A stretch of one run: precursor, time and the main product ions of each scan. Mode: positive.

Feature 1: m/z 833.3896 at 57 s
833.3884/45 773.3850/3 437.1937/42 435.1584/2 419.1818/100

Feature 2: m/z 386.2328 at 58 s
369.1749/100 351.1971/9 313.1189/71 257.0562/6 252.1299/11 251.1261/6 219.1386/17 219.1012/39 215.1442/11 201.1269/21 183.1162/11 173.1306/17 173.0950/83 171.1156/7 159.1158/6 158.0723/6 157.1001/10 151.0748/9 145.1012/31 134.0674/15 133.0640/56 119.0840/6

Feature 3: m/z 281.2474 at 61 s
281.2480/37 263.2397/8 253.2536/4 245.2276/6 235.2414/3 207.0916/21 206.0898/8 205.0850/3 151.0277/100 150.0262/75 149.0225/55 135.0802/8 133.0643/33 122.0317/3 121.0293/3 107.0853/3 105.0698/3 95.0837/2 81.0703/2 69.0698/3 67.0541/3 57.0728/2

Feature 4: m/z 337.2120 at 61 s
337.2135/100 302.2142/2 279.0951/7 277.1495/6 187.1118/5 159.1142/6 133.0640/12 119.0845/2 59.0623/99

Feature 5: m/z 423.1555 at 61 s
423.1571/100 406.1655/14 405.2781/1 405.2220/1 405.1722/2 388.2339/1 363.2766/3 363.2290/2 361.2189/1 361.1991/1 350.0991/8 349.0944/2 340.9457/1 294.0394/1 293.0303/1 271.1218/1 219.1783/1 175.0149/1

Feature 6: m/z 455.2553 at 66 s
455.2549/100 438.3487/1 437.3416/1 397.2150/1 397.1937/1 366.3281/1 263.1284/1 59.0619/33

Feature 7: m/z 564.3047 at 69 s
564.3066/100 547.3262/1 547.2637/6 546.3082/2 543.3174/1 534.7688/1 529.2630/1 520.3461/4 506.3348/3 505.2365/30 503.1942/11 461.2036/9 413.2135/1 413.1924/3 381.2387/1 367.1946/2 240.0999/1 184.0716/2 146.9797/1 133.0657/1 119.0855/1 104.1067/3

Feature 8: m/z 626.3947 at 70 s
626.3944/16 568.3416/100 550.3295/7 184.0730/17

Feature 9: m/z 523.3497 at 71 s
523.3506/100 521.6895/1 506.2189/1 505.3371/4 446.2460/1 337.2773/1 187.0810/3 186.0768/15 185.0751/13 184.0716/22 124.9983/1 87.1039/1 86.0969/1

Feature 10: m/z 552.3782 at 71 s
552.3755/19 494.3263/100 476.3142/6 184.0718/13 104.1075/2

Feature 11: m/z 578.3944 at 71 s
578.3953/18 566.3254/3 520.3419/100 502.3347/4 184.0730/34

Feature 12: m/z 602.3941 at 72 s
602.3958/18 544.3415/100 526.3271/5 184.0728/22

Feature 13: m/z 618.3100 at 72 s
618.3088/100 559.1893/1 559.1679/3 558.2866/13 545.3628/1 520.3412/1 502.2583/5 500.1643/1 499.2202/3 455.1838/4 443.2007/1 443.1778/1 439.1976/2 319.1932/5 296.0595/1 282.0459/1 236.9777/1 184.0701/1 162.9450/1 104.1083/2

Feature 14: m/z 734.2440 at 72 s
674.2354/26 616.1784/100

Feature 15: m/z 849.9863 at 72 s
849.9775/43 591.3533/3 591.3270/7 590.3241/100 568.3520/3 567.3149/6 566.3238/57 542.3244/21 532.2587/5 531.2864/4 531.2504/22 531.2246/3 507.2494/11 483.2670/2 483.2343/3 407.2509/3 104.1062/3

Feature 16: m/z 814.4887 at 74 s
814.4854/100 591.3104/5 590.3555/3 590.3345/9 590.3087/10 568.3387/9 567.3335/24 566.3185/60 545.3477/9 544.3418/30 543.3250/45 542.3241/95 521.3405/8 520.3360/30 516.3045/22 508.2569/8 507.2547/10 494.3347/5 484.2620/9 483.2460/19 184.0695/10 104.1077/4

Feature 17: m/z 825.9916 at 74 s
825.9855/84 591.3461/3 591.3191/5 590.3251/46 568.3398/17 567.3285/12 566.3212/80 566.2869/8 544.3432/8 543.3552/4 543.3129/6 542.3725/4 542.3220/100 531.2588/6 531.2372/6 520.3427/9 507.2678/4 507.2426/15 483.2566/5 483.2396/11 184.0748/4 104.1061/5

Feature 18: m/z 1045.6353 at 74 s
1045.6335/80 568.3383/5 544.3396/30 520.3410/100 502.3321/2 184.0722/5

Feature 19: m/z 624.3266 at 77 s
624.3238/88 564.3069/9 564.2433/18 542.3215/100 503.1904/35 483.2497/33 461.2013/19 367.1960/3 337.2722/3 146.9819/2 104.1067/2

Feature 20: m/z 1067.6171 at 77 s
1063.6844/4 590.3251/3 566.3223/39 544.3368/3 542.3234/100 521.3456/5 520.3366/6 507.2448/2 483.2476/6

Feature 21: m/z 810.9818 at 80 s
810.9774/100 808.3817/1 793.5324/1 559.3013/1 558.2970/1 551.3114/3 539.3136/2 520.3370/1 502.3392/1 291.2307/1 104.1062/2

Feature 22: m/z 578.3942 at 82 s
578.3950/14 520.3409/100 502.3303/8 184.0728/12 104.1069/2

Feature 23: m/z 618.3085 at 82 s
618.3109/100 616.3456/1 559.1693/2 558.2888/17 502.2627/7 499.2160/3 455.1890/4 443.1895/2 439.1945/1 319.1948/5 162.9450/1 104.1072/3

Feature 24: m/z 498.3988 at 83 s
481.3734/18 480.3349/11 327.2010/29 186.0779/37 185.0743/53 184.0725/100 177.1126/4 133.0854/7 124.9992/4 89.0594/3 86.0966/2

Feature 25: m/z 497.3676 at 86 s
479.3322/11 185.0757/34 184.0726/100 124.9990/4 86.0961/2

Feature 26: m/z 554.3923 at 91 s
554.3943/14 496.3404/100 478.3298/9 184.0728/19 104.1070/3

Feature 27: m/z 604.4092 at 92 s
604.4061/19 546.3569/100 528.3462/5 184.0725/14

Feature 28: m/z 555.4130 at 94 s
497.3441/100 496.3402/14 479.3335/7 185.0755/3 184.0730/12 104.1073/2

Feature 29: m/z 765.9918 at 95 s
765.9926/28 519.3281/6 518.3230/100 459.2498/18

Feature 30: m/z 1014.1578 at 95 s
1014.1573/72 519.3264/40 518.3234/100 460.2530/7 459.2480/27 104.1072/2

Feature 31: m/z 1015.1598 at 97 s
1015.1618/100 1013.6581/56 1011.4034/2 992.6899/4 991.6774/25 600.4368/3 520.3309/40 519.3241/93 518.3220/98 511.3581/2 496.3384/18 461.2547/5 460.2524/26 459.2505/26 184.0717/3 104.1080/5

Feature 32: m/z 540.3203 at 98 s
540.3215/100 538.5986/1 536.3008/1 534.3003/1 528.3482/5 528.2836/1 522.3607/2 520.3256/1 510.7841/5 505.4188/2 501.8026/1 496.3406/17 481.2083/4 478.3302/6 437.2042/24 363.2926/1 345.2124/2 240.1035/2 184.0730/7 162.9459/1 104.1068/7 86.0962/1

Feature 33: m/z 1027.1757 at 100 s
1027.1659/100 1023.8909/2 1015.6714/2 1014.6560/45 1013.6533/48 991.6935/1 545.3426/4 544.3369/10 519.3242/10 518.3200/34 496.3379/1 485.2585/1 459.2489/4

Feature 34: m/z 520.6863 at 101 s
518.3193/64 504.3462/5 502.3309/28 497.3582/4 497.3396/4 496.3399/44 486.2660/3 485.2688/13 478.3329/3 461.2547/82 460.2512/19 459.2486/20 339.2909/3 337.2708/3 315.2802/5 313.2735/4 184.0725/100 146.9807/4 124.9997/5 104.1066/25 86.0969/5

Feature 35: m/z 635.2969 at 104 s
635.2992/100 618.1905/28 575.2769/75 573.1901/2 522.3536/5 519.2560/19 518.3339/4 518.3134/2 516.1868/2 504.3444/3 460.1726/7 459.2602/2 336.1819/7 251.9695/2 184.0795/2 184.0720/4 104.1083/7

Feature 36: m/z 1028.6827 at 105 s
1025.8922/2 1025.3770/3 1018.6976/12 1017.6904/100 1014.6217/2 1013.6697/18 1013.6323/10 992.6586/2 991.6763/21 802.0159/3 544.3369/22 533.3351/4 523.3557/4 522.3553/38 519.3306/3 518.3209/17 496.3410/77 478.3358/3 184.0731/2 104.1066/3

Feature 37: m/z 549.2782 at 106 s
531.3587/16 519.2444/4 504.3438/5 504.3197/3 297.1364/3 185.0754/23 184.0722/100 124.9978/2 119.0866/3 104.1075/2 59.0616/5

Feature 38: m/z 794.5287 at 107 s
794.5181/26 545.3407/41 544.3351/100 523.3607/24 522.3544/61 504.3407/3 486.2679/6 485.2621/14 184.0733/6 104.1074/2

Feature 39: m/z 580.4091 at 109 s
580.4095/14 522.3563/100 504.3466/9 184.0729/12 104.1074/3

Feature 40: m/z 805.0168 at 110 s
805.0121/31 545.3436/4 544.3405/100 485.2661/20

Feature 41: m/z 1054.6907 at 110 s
1054.6959/100 1044.7153/4 1043.7098/34 545.3468/2 544.3407/6 533.3458/2 532.3380/2 522.3558/13 485.2643/1

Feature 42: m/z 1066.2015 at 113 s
1066.2061/45 1063.2633/3 1062.7742/3 625.4570/3 545.3422/41 544.3372/100 486.2753/8 485.2639/25 104.1069/3

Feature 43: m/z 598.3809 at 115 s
598.3867/100 596.4962/1 581.2496/1 581.1758/2 580.3925/3 580.3715/1 540.3707/5 538.3497/3 532.3484/2 516.3541/1 511.3613/32 510.3593/6 493.3516/2 435.2486/3 320.2010/1 184.0726/25 124.9984/1 104.1074/2

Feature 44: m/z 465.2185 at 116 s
465.2215/49 448.2410/5 409.1184/2 331.1467/57 313.1359/12 299.1135/5 281.1116/11 259.0160/3 249.1611/4 237.1617/28 236.1572/3 235.1474/100 234.1368/3 225.0677/2 223.1484/13 220.1225/30 219.1131/2 213.0585/3 207.1096/2 197.0719/8 131.0859/4 119.0846/9

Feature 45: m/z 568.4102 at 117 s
568.4102/16 510.3568/100 492.3448/6 184.0724/12 104.1070/2

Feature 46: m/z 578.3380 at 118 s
578.3353/100 561.2671/2 533.2801/1 529.3257/1 522.3617/1 520.3426/16 519.3076/1 518.2605/4 502.3270/1 491.2295/1 457.2039/4 449.1580/2 435.1775/7 393.0940/1 300.2898/1 282.2847/1 279.1591/1 229.0032/1 184.0708/2 183.0422/1 104.1074/1 88.1120/20

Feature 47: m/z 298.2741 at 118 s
298.2764/100 281.2476/9 281.1995/1 281.1639/14 263.2511/1 263.2344/1 263.1652/2 256.9642/12 256.1683/1 214.1604/1 207.0904/3 206.0926/1 197.1092/1 193.1582/1 151.0272/22 150.0265/16 149.0223/9 133.1031/2 127.0939/1 121.0321/1 102.0943/2 98.9735/1

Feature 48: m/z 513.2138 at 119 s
513.2144/46 495.3516/5 457.1526/100 186.0775/4 185.0737/3 184.0722/6

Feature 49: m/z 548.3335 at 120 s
546.6282/6 531.2742/68 530.3610/51 489.2384/11 471.2794/2 411.1814/3 397.2024/6 365.3067/4 263.1297/5 258.1077/4 184.0727/100 133.0641/3 124.9985/4 119.0844/18 104.1075/23 86.0970/3

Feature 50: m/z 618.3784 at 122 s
618.3787/100 616.4406/1 559.1688/9 558.1663/2 557.1711/1 545.1552/1 533.3392/2 531.2761/2 500.1619/1 474.2639/1 119.0869/1 88.1122/16

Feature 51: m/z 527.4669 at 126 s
525.7645/2 510.4077/41 510.1870/59 454.1288/15 453.1236/4 398.0688/5 328.2055/100 327.2021/86 284.1791/3 283.1736/4 240.1541/2 239.1490/4 224.0538/3 223.0502/3 222.1388/2 221.1372/3 178.1139/6 177.1113/16 134.0887/8 133.0846/31 90.0629/3 89.0597/16

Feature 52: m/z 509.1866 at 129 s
509.1888/100 492.2261/19 491.2184/2 453.1263/16 436.1648/9 435.1648/4 397.0597/5 380.1012/9 379.0963/6 378.1067/2 335.1790/2 323.0329/3 321.0322/4 279.1147/2 271.2072/2 241.0629/1 223.0507/9 185.0755/2 184.0715/3 125.0041/2 105.1105/2 104.1064/7

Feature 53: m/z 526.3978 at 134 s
524.7011/2 509.4100/3 509.1863/100 508.3675/10 453.1248/14 397.0588/4 335.1766/2 327.2016/11 321.0312/2 223.0529/4 186.0768/20 185.0757/30 184.0730/65 133.0859/3 124.9992/3

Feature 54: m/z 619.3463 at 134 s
617.4111/4 559.4420/6 559.1665/4 532.2821/14 531.2780/17 397.2086/5 89.1156/17 88.1125/100

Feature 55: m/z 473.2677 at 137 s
473.2652/100 471.7408/1 413.2863/1 411.1794/1 377.2029/1 353.1496/2 301.1291/1 59.0621/16

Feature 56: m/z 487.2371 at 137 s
485.7343/4 469.3114/6 431.1757/6 430.0818/10 341.3064/25 281.0690/80 235.1099/100 217.0975/42 151.0523/17 146.9815/10 133.0376/7

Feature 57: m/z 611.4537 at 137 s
611.4601/27 553.2718/4 551.4308/100 524.3722/44 355.2168/8 313.2095/5 295.1938/71 184.0717/6

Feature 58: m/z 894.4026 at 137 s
894.4037/100 656.1693/12 638.1605/69 616.1771/3 594.1711/8 521.1351/4

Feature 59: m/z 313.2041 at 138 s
313.2071/18 296.2087/4 295.1947/100 281.2354/2 205.0843/10 149.0208/34 91.0545/26

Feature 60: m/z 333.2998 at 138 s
316.2558/18 316.2491/9 315.1858/41 290.2824/9 250.0833/4 242.1790/22 241.2711/8 224.0777/23 151.0964/100 149.0615/9 142.0885/3 119.0854/3 98.9796/3 89.0601/58 59.0644/8

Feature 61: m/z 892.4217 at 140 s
874.5616/8 833.4623/83 833.4247/16 832.5339/15 830.5986/5 709.5026/14 709.4509/18 654.1873/7 654.1528/11 636.1583/100 614.2017/35 614.1634/33 592.1995/15 592.1707/12 548.3655/6 547.3738/11 547.3483/8 546.3542/98 524.3777/51 519.1240/8 487.2793/20 104.1049/10

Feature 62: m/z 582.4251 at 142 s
582.4271/14 524.3723/100 506.3631/9 184.0731/11 104.1074/3

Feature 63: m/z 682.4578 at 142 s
682.4610/15 661.2177/2 623.3387/4 622.3388/100 562.3267/4 554.8417/2 554.3376/44 543.3489/3 524.3611/2 506.2999/2 503.2374/3 104.1075/7

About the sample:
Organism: Mus musculus
Study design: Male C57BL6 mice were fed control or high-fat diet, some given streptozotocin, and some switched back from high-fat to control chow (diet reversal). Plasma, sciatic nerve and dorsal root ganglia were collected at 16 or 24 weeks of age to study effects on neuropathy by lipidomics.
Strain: C57BL/6
Treatment: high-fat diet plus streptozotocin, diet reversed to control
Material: plasma
Time: 24 weeks of age
Title: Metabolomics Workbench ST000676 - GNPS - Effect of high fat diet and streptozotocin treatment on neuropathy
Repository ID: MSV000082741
